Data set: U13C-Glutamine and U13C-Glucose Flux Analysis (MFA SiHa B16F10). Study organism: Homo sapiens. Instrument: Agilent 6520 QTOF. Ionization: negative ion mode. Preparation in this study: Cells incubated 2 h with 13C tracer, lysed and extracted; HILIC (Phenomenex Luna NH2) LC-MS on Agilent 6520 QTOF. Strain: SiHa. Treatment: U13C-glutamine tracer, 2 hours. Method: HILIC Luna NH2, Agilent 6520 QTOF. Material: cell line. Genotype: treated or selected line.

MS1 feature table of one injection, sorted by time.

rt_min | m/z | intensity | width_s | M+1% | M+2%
28.31 | 270.883 | 1.7e3 | 27 | - | -
28.31 | 580.815 | 1.4e3 | 40 | - | -
28.31 | 478.837 | 1.1e3 | 97 | - | -
28.32 | 249.027 | 1.5e3 | 9 | - | -
28.32 | 469.232 | 1.4e3 | 11 | - | -
28.34 | 578.816 | 2.9e3 | 130 | - | -
28.34 | 517.851 | 1.8e3 | 155 | - | -
28.34 | 501.839 | 1.0e3 | 100 | - | -
28.34 | 272.879 | 9.6e2 | 7 | - | -
28.36 | 407.261 | 1.1e3 | 23 | - | -
28.37 | 436.970 | 3.0e3 | 225 | - | -
28.37 | 477.840 | 1.9e3 | 130 | - | -
28.37 | 520.847 | 1.3e3 | 76 | - | -
28.37 | 585.339 | 1.1e3 | 22 | - | -
28.37 | 270.937 | 1.1e3 | 21 | - | -
28.37 | 199.171 | 1.1e3 | 50 | - | -
28.37 | 595.782 | 1.0e3 | 28 | - | -
28.37 | 171.139 | 1.0e3 | 40 | - | -
28.37 | 517.092 | 9.7e2 | 14 | - | -
28.39 | 194.928 | 2.8e3 | 9 | - | -
28.39 | 702.509 | 1.1e3 | 57 | - | -
28.41 | 461.287 | 1.2e3 | 48 | - | -
28.42 | 313.254 | 1.0e3 | 42 | - | -
28.42 | 393.148 | 1.0e3 | 7 | - | -
28.44 | 120.036 | 1.4e3 | 48 | - | -
28.44 | 277.119 | 1.0e3 | 20 | - | -
28.46 | 469.212 | 1.6e3 | 10 | - | -
28.46 | 494.952 | 1.4e3 | 23 | - | -
28.46 | 701.512 | 1.4e3 | 105 | - | -
28.46 | 449.282 | 1.0e3 | 48 | - | -
28.46 | 277.123 | 9.6e2 | 32 | - | -
28.51 | 489.292 | 1.0e3 | 24 | 52 | -
28.52 | 196.993 | 1.2e3 | 28 | - | -
28.54 | 293.175 | 1.3e3 | 34 | - | -
28.54 | 304.166 | 1.2e3 | 16 | - | -
28.54 | 656.792 | 1.1e3 | 86 | 55 | -
28.54 | 473.286 | 9.8e2 | 17 | - | -
28.56 | 573.185 | 1.1e3 | 36 | - | -
28.56 | 325.025 | 1.1e3 | 8 | - | -
28.57 | 263.103 | 1.0e3 | 10 | - | -
28.59 | 469.233 | 1.4e3 | 13 | - | -
28.59 | 291.099 | 1.2e3 | 30 | - | -
28.61 | 399.863 | 1.9e3 | 112 | - | -
28.62 | 553.194 | 1.9e3 | 28 | 47 | -
28.62 | 411.241 | 1.1e3 | 31 | - | -
28.64 | 318.888 | 3.3e3 | 153 | - | -
28.64 | 275.105 | 2.0e3 | 16 | - | -
28.66 | 194.937 | 2.9e3 | 16 | - | -
28.66 | 268.155 | 1.1e3 | 21 | - | -
28.66 | 345.008 | 1.0e3 | 12 | - | -
28.67 | 367.244 | 3.0e3 | 40 | 28 | -
28.67 | 500.839 | 2.2e3 | 133 | - | -
28.69 | 637.207 | 3.4e3 | 27 | - | -
28.69 | 330.991 | 1.5e3 | 14 | - | -
28.69 | 272.100 | 1.0e3 | 19 | - | -
28.71 | 416.266 | 1.3e3 | 53 | - | -
28.71 | 176.930 | 1.1e3 | 35 | - | -
28.71 | 357.996 | 1.0e3 | 66 | - | -
28.72 | 285.047 | 2.6e3 | 180 | - | -
28.72 | 311.903 | 2.1e3 | 43 | - | -
28.72 | 369.243 | 1.3e3 | 31 | - | -
28.74 | 763.175 | 1.1e3 | 36 | 64 | -
28.76 | 768.553 | 9.7e2 | 77 | - | -
28.76 | 793.312 | 9.6e2 | 25 | - | -
28.77 | 602.235 | 2.0e3 | 30 | 29 | -
28.77 | 416.270 | 1.3e3 | 8 | - | -
28.77 | 857.499 | 9.7e2 | 19 | - | -
28.79 | 638.209 | 1.6e3 | 37 | 49 | -
28.81 | 833.519 | 1.5e3 | 26 | 57 | -
28.81 | 447.274 | 1.1e3 | 11 | - | -
28.81 | 520.850 | 9.7e2 | 12 | - | -
28.82 | 272.883 | 9.9e2 | 12 | - | -
28.84 | 659.199 | 2.9e3 | 79 | 57 | 37
28.86 | 194.931 | 2.4e3 | 12 | - | -
28.86 | 150.938 | 1.0e3 | 11 | - | -
28.86 | 337.060 | 1.0e3 | 13 | - | -
28.87 | 367.242 | 2.1e3 | 18 | - | -
28.89 | 458.830 | 2.7e3 | 148 | - | -
28.89 | 233.046 | 1.5e3 | 21 | - | -
28.89 | 270.936 | 1.5e3 | 48 | - | -
28.89 | 120.038 | 1.4e3 | 18 | - | -
28.89 | 407.264 | 1.2e3 | 43 | - | -
28.89 | 447.267 | 1.0e3 | 14 | - | -
28.92 | 361.189 | 1.5e3 | 82 | - | -
28.96 | 413.858 | 1.9e3 | 9 | - | -
28.96 | 918.518 | 1.5e3 | 25 | - | -
28.96 | 883.528 | 1.5e3 | 28 | - | -
28.96 | 334.144 | 1.4e3 | 216 | - | -
28.97 | 432.261 | 1.4e3 | 48 | - | -
28.97 | 433.287 | 1.0e3 | 22 | - | -
28.97 | 390.966 | 1.0e3 | 47 | - | -
28.99 | 261.126 | 1.3e3 | 59 | - | -
28.99 | 473.288 | 1.0e3 | 30 | - | -
29.01 | 177.039 | 2.2e3 | 69 | - | -
29.01 | 661.208 | 1.0e3 | 9 | - | -
29.02 | 150.935 | 1.2e3 | 113 | - | -
29.04 | 441.872 | 1.4e3 | 152 | - | -
29.04 | 325.029 | 1.2e3 | 45 | - | -
29.04 | 199.170 | 1.1e3 | 21 | - | -
29.04 | 277.119 | 1.0e3 | 8 | - | -
